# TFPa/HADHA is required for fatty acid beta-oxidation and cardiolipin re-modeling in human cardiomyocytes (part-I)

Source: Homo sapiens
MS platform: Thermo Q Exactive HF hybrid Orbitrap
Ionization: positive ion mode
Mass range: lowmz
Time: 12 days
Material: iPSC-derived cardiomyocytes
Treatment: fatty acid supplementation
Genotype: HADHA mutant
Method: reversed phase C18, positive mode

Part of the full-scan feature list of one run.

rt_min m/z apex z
8.04 258.0975 4.3e5 -
8.04 304.2109 2.8e5 -
8.04 673.5744 2.6e5 -
8.05 728.7030 3.5e5 -
8.05 214.0738 3.9e5 -
8.06 706.5206 3.8e5 -
8.07 707.5155 3.0e5 1
8.08 925.7098 3.2e5 1
8.09 130.1612 4.5e5 -
8.10 142.0039 2.2e5 -
8.11 698.6414 7.8e5 1
8.11 676.6602 5.6e5 1
8.12 608.6334 9.5e5 1
8.12 369.3516 3.5e5 -
8.12 695.7380 2.8e5 1
8.12 724.6598 2.4e5 -
8.13 750.5574 2.4e5 -
8.13 737.7494 9.0e5 -
8.14 632.6339 2.4e6 1
8.14 751.7647 4.8e5 1
8.14 950.7778 2.2e5 -
8.15 694.6818 2.5e5 -
8.16 738.7525 4.7e5 -
8.18 635.6527 1.0e6 -
8.20 656.6314 6.0e5 1
8.20 634.6495 2.1e6 -
8.20 721.7546 4.8e5 1
8.20 636.6559 2.4e5 -
8.21 279.1734 2.6e5 -
8.21 295.2268 2.2e5 -
8.24 214.1013 8.5e5 -
8.24 214.1085 2.4e5 -
8.25 214.0329 2.1e5 -
8.28 279.1445 2.2e5 -
8.29 214.0692 2.2e5 -
8.32 213.1608 4.2e5 -
8.32 661.5743 3.5e5 1
8.32 130.1634 2.8e5 -
8.35 198.1766 2.8e5 -
8.36 213.1615 3.6e5 -
8.37 750.5574 2.2e5 1
8.38 214.0701 2.3e5 -
8.40 218.9197 2.4e5 -
8.40 132.1382 8.2e5 -
8.40 214.1013 7.8e5 -
8.41 552.4900 1.1e6 1
8.41 342.1677 2.2e5 -
8.46 812.6548 1.4e6 1
8.46 817.6101 1.0e6 1
8.46 795.6286 3.6e5 1
8.48 164.9205 2.2e5 -
8.50 214.1016 9.9e5 -
8.50 130.1638 3.3e5 -
8.51 213.2307 2.3e5 -
8.53 213.1611 3.1e5 -
8.54 225.2092 6.1e5 -
8.54 579.2927 5.3e5 -
8.54 227.2063 2.5e5 -
8.55 130.1534 2.3e5 -
8.57 213.1909 3.0e5 -
8.60 675.5900 2.5e6 1
8.60 671.6376 5.5e5 1
8.61 141.0004 3.0e6 -
8.61 214.1000 8.3e5 -
8.61 135.0838 6.0e5 -
8.61 635.5971 6.1e5 1
8.61 214.0739 4.1e5 -
8.61 214.1086 3.0e5 -
8.62 213.1610 3.9e5 -
8.64 670.6346 1.2e6 -
8.64 677.5963 3.4e5 -
8.64 214.0703 2.1e5 -
8.64 323.1965 5.6e5 -
8.64 130.1533 2.3e5 -
8.65 324.2168 2.3e6 1
8.65 216.9227 5.3e5 -
8.65 435.3217 3.6e5 1
8.65 537.3943 3.0e5 -
8.65 429.2401 2.6e5 1
8.65 647.5577 2.5e5 -
8.65 198.1767 2.4e5 -
8.65 727.6203 2.4e5 -
8.65 580.2960 2.3e5 -
8.65 663.4534 2.2e5 -
8.66 131.1623 3.0e6 -
8.66 158.1538 2.5e5 -
8.67 279.1735 2.9e5 -
8.68 226.9512 4.5e5 -
8.68 206.8939 2.2e5 -
8.69 317.1148 6.8e5 -
8.69 691.4184 3.2e5 -
8.69 371.2402 3.1e5 -
8.71 214.1085 2.3e5 -
8.72 636.6652 5.4e5 1
8.73 130.1612 4.6e5 -
8.73 212.0742 4.3e5 -
8.73 130.1532 2.2e5 -
8.74 214.1053 4.5e5 -
8.76 211.1935 6.8e5 -
8.76 750.5571 2.2e5 -
8.80 130.1644 2.5e5 -
8.80 436.3417 7.3e5 1
8.80 493.4080 4.8e5 1
8.80 353.2516 3.0e5 -
8.81 129.1022 7.1e5 -
8.83 887.6883 1.7e6 1
8.83 910.7525 6.9e5 -
8.83 903.6615 3.0e5 1
8.83 966.8266 3.0e5 1
8.85 214.0705 3.1e5 -
8.85 952.8107 2.9e5 1
8.85 195.1226 2.9e5 -
8.85 149.0175 2.3e5 -
8.85 573.4876 1.5e6 1
8.85 909.7439 9.2e5 -
8.85 197.0807 6.9e5 -
8.85 911.7641 4.3e5 1
8.85 220.6793 2.9e5 -
8.85 738.6601 2.7e5 1
8.85 864.7036 2.5e5 -
8.86 840.7072 5.7e5 -
8.86 623.5031 3.4e5 1
8.86 865.7077 3.0e5 -
8.86 663.4534 2.7e5 -
8.86 890.7233 2.6e5 -
8.87 760.5847 5.3e5 1
8.87 198.1766 2.6e5 -
8.88 236.1675 1.2e6 1
8.88 814.6915 4.9e5 1
8.88 841.7105 3.3e5 1
8.88 149.8729 2.6e5 -
8.88 891.7254 2.2e5 -
8.89 419.3154 2.6e5 -
8.89 765.6789 2.4e5 -
8.90 684.6498 2.6e5 1
8.91 764.6763 5.7e5 -
8.91 214.0305 3.9e5 -
8.92 916.7379 2.3e5 -
8.93 213.1611 2.8e5 -
8.94 366.2850 2.2e5 -
8.94 730.6496 5.2e5 1
8.94 409.3826 4.3e5 1
8.95 214.1017 9.5e5 -
8.96 187.0575 5.4e5 -
8.96 233.1122 4.2e5 -
8.96 415.2115 2.4e5 -
8.97 150.0266 2.9e6 1
8.97 338.3416 2.9e5 -
8.97 149.0175 2.2e5 -
8.98 142.0039 2.4e5 -
8.99 135.0837 5.5e5 -
9.00 625.5190 9.6e5 1
9.02 214.0800 1.1e6 -
9.02 214.0739 4.3e5 -
9.02 130.1638 2.7e5 -
9.04 269.2261 3.4e5 1
9.04 130.1533 2.3e5 -
9.05 916.7386 3.4e5 1
9.05 371.2403 2.5e5 -
9.05 190.0499 2.2e5 -
9.07 492.4045 1.3e6 -
9.07 464.3732 4.0e5 1
9.07 130.1614 5.2e5 -
9.07 450.3578 2.4e5 -
9.08 413.2661 1.9e6 -
9.08 317.1148 5.0e5 -
9.08 216.9227 3.6e5 -
9.08 226.9512 3.2e5 -
9.08 279.1735 3.1e5 -
9.08 210.0583 2.2e5 -
9.08 579.2924 2.2e5 1
9.09 942.7534 2.7e5 -
9.09 214.0333 2.7e5 -
9.10 214.1053 4.5e5 -
9.11 141.0004 3.0e6 1
9.11 414.2695 4.7e5 -
9.11 149.0164 2.4e5 -
9.12 352.2482 1.1e6 1
9.12 850.7069 3.9e5 1
9.12 214.1017 1.0e6 -
9.12 187.0615 8.4e5 -
9.12 279.1770 3.6e5 -
9.12 149.0303 2.2e5 -
9.13 150.0266 2.8e6 -
9.13 338.2326 7.2e5 1
9.13 135.0838 5.4e5 -
9.13 447.3469 3.3e5 -
9.13 435.3217 3.1e5 1
9.14 409.3827 4.8e5 -
9.15 410.3861 2.2e5 -
9.15 703.6212 1.1e6 1
9.15 764.6761 3.0e5 1
9.16 706.6500 3.3e5 -
9.16 623.5034 3.3e5 1
9.19 698.6659 2.4e6 1
9.19 663.6285 1.3e6 1
9.19 790.6919 1.1e6 1
9.19 968.7697 9.3e5 1
9.19 573.4874 6.5e5 1
9.19 994.7856 5.0e5 1
9.19 480.3953 2.2e5 -
9.20 575.5034 3.2e5 1
9.20 757.6125 2.1e6 -
9.21 214.0705 3.2e5 -
9.23 892.7385 2.6e6 1
9.23 866.7239 1.3e6 1
9.23 758.6157 1.2e6 1
9.23 760.5845 3.5e5 -
9.23 962.8161 3.0e5 1
9.23 149.0164 2.3e5 -
9.24 213.2316 2.4e5 -
9.24 214.9519 2.3e5 -
9.26 141.0003 3.1e6 1
9.26 214.1087 2.5e5 -
9.27 816.7074 2.5e6 1
9.27 936.7799 7.9e5 1
9.27 627.5347 7.5e5 1
9.27 922.7646 5.2e5 1
9.27 509.3622 3.1e5 -
9.27 713.5501 2.9e5 1
9.27 591.4411 2.6e5 -
9.27 671.5034 2.6e5 -
9.27 441.2997 2.6e5 -
9.27 327.3044 2.4e5 -
9.28 886.6759 2.9e6 1
9.28 197.0808 2.2e6 1
9.28 908.7447 2.0e6 1
9.28 907.7282 1.9e6 -
9.28 964.8113 1.8e6 1
9.28 220.1752 5.9e5 2
9.28 467.3155 4.7e5 1
9.28 901.6462 4.6e5 1
9.28 220.4261 4.1e5 -
9.28 603.4404 4.1e5 1
9.28 535.3781 4.1e5 -
9.28 399.2527 4.0e5 1
9.28 220.1821 3.5e5 -
9.28 455.3155 3.4e5 1
9.28 523.3781 2.9e5 -
9.28 781.6117 2.4e5 -
9.28 220.4329 2.3e5 -
9.28 921.7499 2.2e5 -
9.29 577.4248 2.4e5 1
9.30 966.8175 4.6e5 -
9.30 645.4877 2.6e5 -
9.32 821.6622 3.3e5 1
9.32 888.6826 2.2e5 -
9.33 944.7699 3.1e6 1
9.33 918.7543 1.6e6 1
9.33 740.6759 7.2e5 1
9.33 625.5187 4.0e5 1
9.34 972.7928 5.3e5 -
9.34 912.8015 3.8e5 1
9.34 1014.8480 2.9e5 -
9.34 371.2402 2.4e5 -
9.35 976.7430 2.4e5 -
9.36 414.2695 3.9e5 -
9.36 279.1735 2.5e5 -
9.37 766.6917 1.4e6 1
9.37 847.6786 7.6e5 1
9.37 949.7252 6.1e5 1
9.37 771.6473 3.6e5 1
9.37 836.7698 3.2e5 1
9.37 926.8162 2.2e5 -
9.37 923.7101 3.4e5 1
9.38 131.1623 3.0e6 -
9.39 216.9228 3.3e5 -
9.39 339.2363 2.1e5 -
9.40 413.2661 1.6e6 -
9.40 130.1612 6.2e5 -
9.40 939.8207 3.4e5 -
9.40 214.0319 2.5e5 -
9.40 873.6942 1.2e6 1
9.40 832.6966 3.2e5 1
9.40 952.8325 3.2e5 1
9.41 142.0039 2.7e5 -
9.41 214.1086 2.6e5 -
9.41 213.1909 2.2e5 -
9.42 792.7075 2.9e6 1
9.42 797.6631 1.1e6 1
9.42 436.3417 4.6e5 -
9.42 862.7858 4.1e5 1
9.42 317.1147 3.9e5 -
9.42 876.8014 2.9e5 -
9.43 124.0870 3.2e5 -
9.45 214.1014 1.0e6 -
9.45 130.1647 3.2e5 -
9.46 823.6784 7.9e5 1
9.46 226.9512 3.2e5 -
9.46 902.8157 2.9e5 -
9.46 353.2517 2.5e5 -
9.49 214.0705 3.1e5 -
9.50 819.7264 2.5e6 -
9.50 816.7076 5.0e5 1
9.51 576.5059 2.5e5 -
9.51 265.1435 3.6e5 -
9.52 419.3153 2.7e5 -
9.54 888.8011 4.7e5 1
9.54 131.1623 3.1e6 -
9.54 130.1634 3.0e5 -
9.54 950.7285 2.5e5 -
9.54 149.0163 2.2e5 -
9.55 150.0266 2.7e6 -
9.55 944.7698 2.3e6 1
9.55 532.4392 3.4e5 -
9.55 1001.7568 2.2e5 1
9.56 970.7856 2.9e6 1
9.56 996.8013 1.9e6 1
9.56 209.0808 1.6e6 -
9.56 191.0702 1.4e6 -
9.56 599.5031 7.9e5 1
9.56 1022.8166 6.8e5 1
9.56 575.5033 5.3e5 -
9.56 965.8365 3.7e5 -
9.56 975.7402 3.3e5 1
9.56 750.6964 2.4e5 1
9.56 383.3309 2.3e5 -
9.58 214.1052 3.5e5 -
9.59 689.6065 2.5e5 -
9.59 214.1015 8.2e5 -
9.61 627.5345 6.7e5 1
9.61 369.3514 4.9e5 -
9.61 938.8176 3.6e5 1
9.61 682.6499 2.4e5 1
9.61 629.5489 2.2e5 -
9.62 409.3827 2.4e6 1
9.62 899.7099 1.3e6 -
9.62 873.6947 8.1e5 1
9.62 708.6654 6.2e5 1
9.62 688.6032 4.8e5 -
9.62 149.0166 2.1e5 -
9.62 964.8329 6.0e5 -
9.62 978.8475 4.0e5 1
9.62 952.8312 2.6e5 1
9.63 150.0266 2.5e6 1
9.64 794.7145 2.4e5 -
9.64 214.1087 2.3e5 -
9.66 281.1649 9.7e5 -
9.66 900.7134 8.2e5 -
9.66 214.0739 5.2e5 -
9.66 797.6623 4.0e5 1
9.66 435.3219 3.1e5 -
9.67 214.0800 9.8e5 -
9.67 824.6820 5.3e5 -
9.69 902.8154 2.7e5 -
9.70 131.1623 3.1e6 -
9.70 726.6972 2.3e5 -
9.70 211.1935 8.0e5 -
9.70 225.2092 5.5e5 -
9.70 941.6996 2.7e5 -
9.71 925.7252 2.6e6 1
9.71 977.7566 1.2e6 1
9.71 990.8488 7.9e5 -
9.71 1004.8632 5.1e5 -
9.71 976.8257 2.8e5 1
9.72 226.9513 2.5e5 -
9.72 214.1053 3.4e5 -
9.72 216.9227 2.7e5 -
9.73 991.8520 4.8e5 -
9.73 214.0702 2.5e5 -
9.73 1022.8164 2.3e5 -
9.74 1016.8648 8.6e5 1
9.74 1030.8797 6.8e5 1
9.74 1042.8796 4.6e5 1
9.74 1005.8664 4.1e5 -
9.74 967.7149 3.4e5 -
9.74 1056.8938 2.7e5 -
9.74 304.2109 2.6e5 -
9.74 1003.8498 2.2e5 -
9.76 198.1766 2.4e5 -
9.76 849.6941 3.3e6 1
9.76 914.8172 1.3e6 1
9.76 979.7633 3.5e5 -
9.76 1002.8451 2.4e5 -
9.76 1032.8859 2.4e5 -
9.76 213.2320 2.4e5 -
9.76 968.7186 2.1e5 -
9.77 131.1623 3.1e6 -
9.77 865.6689 2.8e5 1
9.78 167.0338 6.8e5 -
9.78 928.8308 7.2e5 1
9.78 135.0837 5.8e5 -
9.78 1003.7722 3.7e5 -
9.78 916.8243 2.8e5 -
9.79 941.8362 1.0e6 -
9.79 714.6186 7.9e5 1
9.79 891.6842 3.7e5 1
9.80 214.1053 3.8e5 -
9.81 773.6624 5.4e5 1
9.81 912.7982 2.2e5 -
9.81 769.7107 1.8e6 -
9.81 940.8328 1.6e6 -
9.81 954.8472 1.0e6 1
9.81 839.7895 2.9e5 -
9.83 214.0774 1.2e6 -
9.83 279.1449 3.7e5 -
9.83 770.7141 4.2e5 -
9.84 799.6786 1.7e6 1
9.84 980.8634 1.7e6 1
9.84 864.8017 1.5e6 -
